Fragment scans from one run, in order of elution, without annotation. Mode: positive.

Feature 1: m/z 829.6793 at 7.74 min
829.6769	100
822.6647	1
821.6722	1
821.6451	2
821.6168	1
814.6295	1
812.5823	1
811.6888	1
811.5984	1
786.5379	1
771.6247	1
770.5216	1
770.4830	1
769.5197	2
769.4669	1
763.5846	2
730.5698	1
667.6344	1
649.6202	1
646.4985	1
631.6177	1
630.6055	1
310.2830	1
309.2806	1
184.0736	13

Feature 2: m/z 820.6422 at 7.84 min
762.5983	100
761.5486	11
184.0737	21

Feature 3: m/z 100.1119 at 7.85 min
100.1139	100
83.0875	66
59.0619	7
55.0586	68
53.0401	3

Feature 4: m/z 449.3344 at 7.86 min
449.3371	100
419.3087	13
59.0637	38

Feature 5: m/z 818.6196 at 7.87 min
813.6810	4
800.6592	5
760.5857	100
759.6172	3
759.5338	8
656.6457	8
638.6348	5
185.0792	4
184.0725	25

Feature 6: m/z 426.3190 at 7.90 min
426.3177	100
417.3128	15
405.8206	2
405.3161	1
404.3378	1
404.3194	4
349.0271	2
307.2014	2
294.1927	1
264.2700	10
241.1564	1
222.0216	6
184.0700	1
162.9472	12
136.9314	1

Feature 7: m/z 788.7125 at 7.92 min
786.1462	5
770.6631	12
185.0764	33
184.0733	100
125.0003	4

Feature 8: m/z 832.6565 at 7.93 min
832.6572	100
829.9756	1
814.6544	1
803.1185	3
797.6638	1
792.5598	1
788.6821	1
788.6532	1
787.6700	1
774.6380	20
773.5526	1
773.5164	2
773.4833	2
691.6051	2
649.5288	2
649.5075	3
635.6194	1
630.6159	1
612.6085	2
472.3532	3
361.2719	3
184.0739	8

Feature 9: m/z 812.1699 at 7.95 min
812.1603	43
810.6525	84
809.6471	100
808.5766	4
794.6624	3
793.6765	4
789.6799	4
788.6693	58
788.6008	4
787.6649	67
777.5922	16
776.5889	16
753.5858	3
752.5839	13
751.5776	17
750.5779	18
653.5984	7
652.5941	11
628.5864	7
627.5898	7
626.5840	11
185.0761	6
184.0732	97

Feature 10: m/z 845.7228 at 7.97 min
845.7166	17
787.6660	100
184.0733	18

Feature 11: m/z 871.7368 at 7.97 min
871.7324	16
813.6816	100
184.0730	16

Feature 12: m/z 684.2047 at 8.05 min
684.2023	100
429.0877	26
400.9791	3
355.0694	10
341.0181	15
295.0998	1
281.0524	3
267.0004	1
221.0854	4
207.0313	2
147.0638	1

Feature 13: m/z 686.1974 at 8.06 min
686.2007	100
651.5424	1
563.5521	1
491.0601	1
431.0838	11
430.1053	1
430.0826	4
429.0859	6
429.0672	1
402.9731	2
400.9879	1
391.2867	1
357.0639	4
355.0709	4
343.0168	8
342.0315	1
342.0159	3
341.3044	2
341.0179	5
297.1023	1
283.0536	1
281.0605	1
281.0422	1
268.0016	1
267.0154	1
267.0003	1
266.9871	1
223.0916	1
223.0629	1
222.0793	1
221.0834	5
207.0236	1
148.0627	1
147.0649	1
73.0510	1

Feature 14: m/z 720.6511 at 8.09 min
720.6469	73
703.5702	3
621.6049	6
605.5492	4
603.5857	14
602.5979	3
579.5359	100
184.0736	37
100.1128	20

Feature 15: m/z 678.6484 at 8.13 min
678.6461	100
661.5512	3
661.5328	16
643.5192	9
618.1994	13
618.1859	7
602.5886	6
601.5341	7
580.5585	11
580.5342	13
573.4871	24
563.5674	6
491.4044	4
461.3618	18
433.3426	2
409.3334	9
407.3128	8
405.3009	11
396.3144	5
383.3132	9
381.2938	23
379.2912	7
379.2747	6
261.2180	2
59.0634	11

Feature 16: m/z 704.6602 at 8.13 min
704.6624	100
628.5851	1
369.3543	2
262.2539	2
185.0764	9
184.1036	1
184.0739	34
59.0633	7

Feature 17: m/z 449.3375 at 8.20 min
449.3352	100
419.3190	6
59.0637	73

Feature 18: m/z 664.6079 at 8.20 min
647.5575	66
646.6128	18
629.5471	100
628.6033	5
363.2891	82
345.2784	3
341.3040	100
339.2900	6
289.2527	19
271.2413	8
264.2686	4

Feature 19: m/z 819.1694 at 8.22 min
819.1685	100
815.7006	4
815.6622	7
814.6899	88
813.6804	74
813.6091	4
812.6650	7
812.6081	3
809.6220	3
802.6888	76
801.6797	75
789.6644	5
788.6706	4
777.5834	19
777.5392	3
776.5990	23
765.5941	23
764.5932	27
762.6106	3
761.5864	21
760.6037	9
760.5727	3
653.6229	4
653.5946	5
652.6062	10
641.6088	14
641.5750	3
640.6024	16
636.6403	4
634.5775	5
612.6068	4
185.0757	15
184.0741	92
125.0032	3

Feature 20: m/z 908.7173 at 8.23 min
850.6644	100
823.6666	18
184.0726	8

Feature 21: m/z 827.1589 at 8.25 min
827.1590	100
824.6735	3
823.6713	2
817.6461	3
809.6827	1
798.1304	3
797.6470	1
797.6083	10
768.6174	1
767.5923	6
766.5742	2
764.6001	1
643.6008	2
630.6021	1
618.6137	4
613.6033	1
612.6260	2
612.6008	2
601.6064	2
600.6024	2
184.0723	38

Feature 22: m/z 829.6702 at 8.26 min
824.6663	9
823.6592	100
811.6823	22
776.5954	19
770.4821	4
764.5900	22
652.5933	11
649.6389	6
646.4868	3
640.5914	11
631.6141	4
185.0757	6
184.0726	32

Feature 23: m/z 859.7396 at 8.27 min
859.7293	24
801.6801	100
184.0726	17

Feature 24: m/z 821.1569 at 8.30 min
821.1549	100
817.6901	1
817.6578	1
813.6751	1
807.6653	4
803.6651	2
802.6868	2
801.6866	1
791.6426	1
791.6307	1
791.6111	5
763.5765	2
762.6245	1
762.5939	5
762.5539	1
748.6047	1
734.5566	1
619.6202	1
618.6138	3
607.6056	1
604.5843	1
602.5159	1
601.6190	1
378.3795	1
264.2684	1
184.0754	2
184.0622	1

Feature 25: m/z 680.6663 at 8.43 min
680.6635	100
678.4754	1
670.6080	1
663.5696	1
663.4519	14
662.6508	1
644.6343	1
622.6024	1
607.3842	4
604.6005	4
603.5328	2
575.5022	7
551.3258	3
547.4719	3
519.4382	4
495.2698	1
463.3791	4
439.2065	1
435.3470	2
409.3295	4
407.3194	2
383.3154	7
381.2992	13
282.2792	1
265.2517	1
264.2694	1
263.2386	1
59.0635	12

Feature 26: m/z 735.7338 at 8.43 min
735.7316	100
648.6261	12
630.6168	26
612.6050	2
604.5940	1
282.2775	1
264.2683	6
184.0703	2
88.1137	27

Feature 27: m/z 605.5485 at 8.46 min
605.5458	100
603.6462	3
587.5954	36
575.5922	10
341.3576	7
283.2788	8
282.2783	7
279.1091	3
265.2714	54
264.2678	62
253.2740	3
252.2670	7
250.2490	3
237.2409	11
236.2379	25
224.2348	3
149.1353	2

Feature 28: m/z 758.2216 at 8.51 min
758.2207	100
563.0660	1
503.1058	11
429.0886	7
415.0375	5
355.0710	5
341.0189	7
326.9673	1
295.1057	1
281.0517	16
266.9993	1
221.0840	3
207.0304	1
184.0731	9
147.0669	2

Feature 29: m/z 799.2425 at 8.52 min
799.2516	100
782.5624	66
781.5333	5
780.5696	5
780.5423	5
778.6080	13
761.5901	6
760.5838	51
759.5917	19
758.5913	11
687.5150	5
654.6179	9
577.5131	3
504.3261	3
392.2856	5
391.2918	4
184.0743	88
149.0208	3
59.0635	9

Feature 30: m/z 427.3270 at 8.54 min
427.3272	100
418.3228	26
409.3313	1
368.2084	1
286.1935	2
264.2677	9
222.0198	7
162.9476	12
118.9218	1
104.1062	2
88.1102	1
86.1033	1

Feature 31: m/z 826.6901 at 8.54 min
816.6999	9
815.6967	100
808.7007	17
778.6047	33
654.6165	12
646.6498	8
264.2701	4
184.0734	26

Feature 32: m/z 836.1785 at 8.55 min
836.1760	100
834.6729	15
834.6401	3
834.5996	4
833.5846	1
833.4766	1
816.7026	1
815.7086	1
807.1289	1
806.6409	6
806.1216	3
805.6488	6
780.5732	1
779.6006	2
778.6314	6
778.6071	5
777.6182	1
777.5938	8
777.5403	3
776.5992	6
776.5571	2
654.6133	4
653.5951	6
653.5665	1
652.6199	5
652.5925	5
651.5284	1
634.6412	3
633.6277	4
631.5515	1
615.6238	2
614.6127	5
520.3749	1
520.3411	1
392.3967	1
184.0721	5

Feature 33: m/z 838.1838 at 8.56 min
838.1797	28
779.6083	84
778.6061	100
655.6167	40
654.6147	68

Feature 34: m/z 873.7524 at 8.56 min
873.7501	18
815.6988	100
184.0733	16

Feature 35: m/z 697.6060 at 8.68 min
697.6059	100
680.5686	6
638.1551	1
620.6272	2
582.5632	1
582.5393	2
370.3554	22
369.3518	16
312.2274	2
311.2223	3
294.2142	2
293.2094	2
161.1304	1
59.0633	14

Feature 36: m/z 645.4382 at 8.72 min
645.4437	100
589.3665	5
460.2908	8
459.2747	4
439.2775	1
401.2339	2
133.0882	1
89.0638	1

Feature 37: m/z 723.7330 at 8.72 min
723.7333	100
706.4939	19
688.5938	15
670.5453	4
663.4724	4
663.4482	7
636.6336	11
636.6125	4
624.6469	9
624.6227	17
618.6328	10
618.6120	9
608.5742	4
608.5521	3
606.6027	3
370.3559	34
370.3290	3
369.3535	38
355.1871	4
337.2230	3
302.2170	6
264.2705	2
257.2221	3
244.2174	2
243.2082	5
233.2337	2
161.1323	3
88.1143	29
59.0635	46

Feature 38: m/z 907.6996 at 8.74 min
907.7025	100
900.6698	1
890.7357	2
889.7612	1
872.7426	12
854.7426	2
854.7135	1
838.6898	1
837.7036	1
809.6865	1
809.6227	1
772.6646	1
758.6535	1
748.6155	7
747.6097	1
661.5273	1
651.4683	1
634.5143	1
616.5032	8
615.4949	4
608.4791	1
592.5099	1
590.4830	5
589.4782	3
578.5197	6
577.5175	4
508.4072	1
492.3809	1
491.3753	1
278.2206	1
277.2202	1
259.2031	1
184.0750	1

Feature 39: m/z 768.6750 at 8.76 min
768.6705	100
709.5268	2
709.4862	1
662.5333	1
627.5323	3
579.5330	26
495.4023	33
467.3734	30
389.3040	2
282.2799	2
239.2381	1
184.0739	4
88.1133	2

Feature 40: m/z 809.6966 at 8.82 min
792.6722	20
750.5771	100
750.5129	11
749.6202	5
749.4957	4
626.5864	51
626.5264	11
604.5410	4
592.5028	13
564.4706	11
536.4371	14
535.4409	4
496.4464	8
495.4413	7
184.0736	15

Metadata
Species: Homo sapiens
Study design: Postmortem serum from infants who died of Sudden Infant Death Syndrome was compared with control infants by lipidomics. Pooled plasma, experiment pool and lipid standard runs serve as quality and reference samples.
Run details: clinical group: Sudden Infant Death Syndrome; method: positive mode; material: postmortem serum
Data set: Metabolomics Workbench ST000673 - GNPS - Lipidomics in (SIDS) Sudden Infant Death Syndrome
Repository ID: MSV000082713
